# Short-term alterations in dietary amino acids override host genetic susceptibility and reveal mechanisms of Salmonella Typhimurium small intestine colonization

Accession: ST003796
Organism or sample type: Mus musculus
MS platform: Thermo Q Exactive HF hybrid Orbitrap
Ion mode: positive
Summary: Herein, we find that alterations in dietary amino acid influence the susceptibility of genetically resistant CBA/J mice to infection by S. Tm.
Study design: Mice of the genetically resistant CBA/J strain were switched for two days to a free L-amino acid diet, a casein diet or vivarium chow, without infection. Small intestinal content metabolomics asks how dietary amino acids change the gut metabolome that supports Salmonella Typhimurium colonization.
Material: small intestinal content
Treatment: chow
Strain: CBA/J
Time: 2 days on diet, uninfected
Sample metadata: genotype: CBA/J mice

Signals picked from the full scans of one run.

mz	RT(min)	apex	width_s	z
905.5101	9.58	4.8e5	5	2
248.0877	9.58	3.7e5	5	-
253.1182	9.58	3.7e5	8	-
549.2138	9.58	9.1e5	7	1
260.0529	9.58	6.4e5	5	-
522.2325	9.58	6.3e5	6	-
545.2204	9.58	4.8e5	6	-
99.0442	9.58	4.0e5	6	-
340.1614	9.58	1.1e6	7	1
510.7453	9.58	4.9e5	6	2
434.1516	9.59	6.5e5	6	-
85.0289	9.60	3.0e6	2	-
278.0982	9.60	8.3e5	9	-
320.1087	9.60	5.1e5	8	-
458.1991	9.60	1.9e6	5	1
452.1761	9.60	6.9e5	5	-
734.8853	9.60	4.8e5	4	2
520.1878	9.60	4.4e5	9	-
318.2023	9.60	4.2e5	5	-
510.2435	9.61	9.9e5	5	-
146.1288	9.61	8.9e5	4	-
492.1936	9.61	7.8e5	5	1
341.1567	9.61	1.3e6	5	1
345.2131	9.61	8.4e5	8	1
448.1671	9.61	4.0e5	6	-
274.1396	9.61	2.5e6	17	-
521.2105	9.61	6.6e5	5	-
376.2322	9.61	6.5e5	4	2
455.2246	9.61	5.3e5	5	-
358.1970	9.62	8.8e5	5	-
365.1818	9.62	1.6e6	5	1
275.1600	9.63	4.8e5	6	-
359.1923	9.63	6.7e5	11	-
462.1829	9.63	4.0e5	6	1
432.1724	9.64	4.5e5	6	1
303.1774	9.64	7.8e5	7	1
579.2395	9.65	7.2e5	5	-
333.2131	9.65	4.5e5	4	1
328.1614	9.65	3.7e5	6	-
513.3088	9.66	4.3e5	5	2
319.1248	9.66	2.0e6	6	1
359.1559	9.66	4.9e5	7	1
257.1243	9.68	1.7e6	5	1
752.8725	9.68	5.4e5	6	1
846.8824	9.68	6.1e5	4	2
224.1757	9.68	5.9e5	6	-
347.1924	9.68	5.9e5	6	1
226.0822	9.68	5.1e5	8	-
218.1500	9.68	2.8e6	5	1
835.8914	9.68	2.1e6	5	2
267.1563	9.68	1.2e6	5	1
737.1205	9.68	5.1e5	6	2
515.2097	9.68	4.7e5	6	-
560.2309	9.68	3.7e5	6	1
677.8149	9.69	6.4e5	6	2
753.3741	9.69	4.2e5	7	-
982.1571	9.69	4.1e5	6	3
925.9545	9.69	4.3e5	7	2
219.1340	9.70	2.5e6	5	1
737.3712	9.70	4.2e5	6	-
377.1301	9.70	1.5e6	6	1
331.1974	9.71	1.3e6	7	1
415.2242	9.71	1.1e6	5	2
982.8255	9.71	5.6e5	5	1
276.1666	9.72	3.3e6	5	1
346.2084	9.72	1.4e6	5	1
260.1549	9.72	5.9e5	12	-
298.1760	9.72	4.7e5	7	-
406.1567	9.73	5.4e5	6	-
505.7563	9.74	5.7e5	5	2
358.1607	9.75	1.5e6	5	1
314.1709	9.76	7.4e5	5	1
735.8303	9.76	6.4e5	5	-
243.1088	9.76	2.2e6	5	1
344.1815	9.76	1.1e6	5	-
397.2557	9.76	6.5e5	6	1
304.1866	9.77	1.2e6	6	1
430.2170	9.77	7.9e5	5	2
376.1459	9.77	6.7e5	9	-
735.3282	9.78	7.6e5	6	-
324.0859	9.78	5.9e5	6	-
390.1617	9.78	4.0e5	6	-
358.2083	9.78	2.4e6	7	1
726.2659	9.78	5.5e5	5	1
520.7960	9.79	1.4e6	5	2
304.1615	9.79	1.1e6	6	-
345.1054	9.79	4.0e5	5	1
213.0982	9.79	2.4e6	5	1
523.3152	9.79	1.9e6	5	2
373.2080	9.80	6.0e5	11	-
271.1036	9.80	4.1e5	5	1
493.2692	9.80	5.7e5	4	2
359.2036	9.81	1.8e6	7	-
388.1713	9.81	5.2e5	5	1
448.2400	9.81	1.6e6	5	-
365.1819	9.81	5.3e5	5	-
400.2302	9.81	4.7e5	8	-
417.2172	9.82	7.3e5	9	1
535.3085	9.82	4.9e5	5	1
367.1723	9.82	4.4e5	22	-
